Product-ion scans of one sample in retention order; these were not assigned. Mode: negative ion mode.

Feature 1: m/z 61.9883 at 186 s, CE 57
61.9883:100

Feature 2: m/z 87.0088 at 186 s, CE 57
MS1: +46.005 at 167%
85.7171:46 87.0085:100

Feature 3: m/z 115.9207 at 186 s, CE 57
51.0518:6 67.0797:8 99.9258:56 115.9207:100

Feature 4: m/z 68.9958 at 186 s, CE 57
61.8979:5 68.9957:100

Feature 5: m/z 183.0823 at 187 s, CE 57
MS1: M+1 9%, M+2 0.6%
68.9957:5 112.9854:5 139.0925:91 183.0823:100

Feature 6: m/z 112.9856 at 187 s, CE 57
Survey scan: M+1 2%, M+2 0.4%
68.9958:100

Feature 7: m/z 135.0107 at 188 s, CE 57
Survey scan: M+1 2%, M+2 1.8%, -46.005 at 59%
51.9357:85 76.8969:87 118.1987:100 124.3965:94

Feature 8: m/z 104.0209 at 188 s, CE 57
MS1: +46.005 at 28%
52.0638:78 56.9967:100 59.1206:87 91.8351:97

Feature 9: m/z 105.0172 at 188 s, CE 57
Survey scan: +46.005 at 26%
60.6677:87 91.5086:78 95.2000:82 97.4123:100

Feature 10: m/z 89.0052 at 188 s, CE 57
50.3195:99 69.2186:100

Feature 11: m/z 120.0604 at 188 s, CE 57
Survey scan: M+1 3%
76.0704:100 83.9960:25 101.0434:79 104.9211:31

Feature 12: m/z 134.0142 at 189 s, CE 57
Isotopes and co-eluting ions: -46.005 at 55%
55.0119:19 80.9651:100 83.0193:21 102.0406:20

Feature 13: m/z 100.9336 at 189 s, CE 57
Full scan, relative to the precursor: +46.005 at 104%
97.9702:40 100.9338:100

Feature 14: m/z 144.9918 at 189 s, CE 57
80.9956:36 87.0087:21 99.9259:20 115.9209:100

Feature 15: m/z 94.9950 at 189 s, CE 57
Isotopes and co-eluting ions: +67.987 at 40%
75.0570:12 76.9700:28 94.9950:100

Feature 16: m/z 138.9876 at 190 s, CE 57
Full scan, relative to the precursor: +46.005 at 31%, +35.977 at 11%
50.7194:100 52.7016:97 58.9511:91 68.8351:90

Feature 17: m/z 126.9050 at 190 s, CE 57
53.8817:2 61.3607:2 65.6770:2 71.2672:1 71.7831:2 78.6578:1 85.6832:2 126.9050:100

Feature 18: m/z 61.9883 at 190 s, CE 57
61.9883:100

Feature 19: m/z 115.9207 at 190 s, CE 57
77.9858:7 86.9750:8 99.9258:84 104.9238:10 115.9207:100

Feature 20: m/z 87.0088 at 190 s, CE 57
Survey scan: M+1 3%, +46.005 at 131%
75.5812:77 78.4335:77 87.0089:100

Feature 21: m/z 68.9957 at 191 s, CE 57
51.7042:4 53.9395:5 68.9957:100

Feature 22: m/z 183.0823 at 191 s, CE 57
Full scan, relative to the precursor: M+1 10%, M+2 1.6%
68.9956:6 94.9170:5 112.9856:6 139.0925:86 183.0822:100

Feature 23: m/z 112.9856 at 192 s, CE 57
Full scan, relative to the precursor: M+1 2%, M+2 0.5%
68.9958:100 112.9855:4

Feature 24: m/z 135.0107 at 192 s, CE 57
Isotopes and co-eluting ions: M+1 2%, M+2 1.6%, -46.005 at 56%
50.9142:87 130.9052:100

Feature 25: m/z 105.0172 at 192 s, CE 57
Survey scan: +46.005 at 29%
69.6517:90 85.3150:95 95.0765:93 103.0512:100

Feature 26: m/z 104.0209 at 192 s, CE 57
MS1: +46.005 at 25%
51.9373:95 60.2666:100 63.0066:92 71.3925:93

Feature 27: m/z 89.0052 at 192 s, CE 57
57.4537:100 63.1336:98

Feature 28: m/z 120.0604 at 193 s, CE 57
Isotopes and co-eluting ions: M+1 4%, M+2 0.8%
73.0486:10 76.0706:91 100.0376:30 101.0210:6 101.0436:100 102.0496:12 120.0605:38

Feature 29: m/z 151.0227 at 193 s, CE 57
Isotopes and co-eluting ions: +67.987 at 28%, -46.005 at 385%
67.3949:16 79.9575:100 88.0405:30 131.0136:97

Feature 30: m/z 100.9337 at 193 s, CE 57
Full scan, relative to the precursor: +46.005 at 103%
52.9576:30 73.0485:81 100.9336:100

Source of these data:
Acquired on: Thermo Q Exactive HF hybrid Orbitrap
Sample: run type: blank
Dataset: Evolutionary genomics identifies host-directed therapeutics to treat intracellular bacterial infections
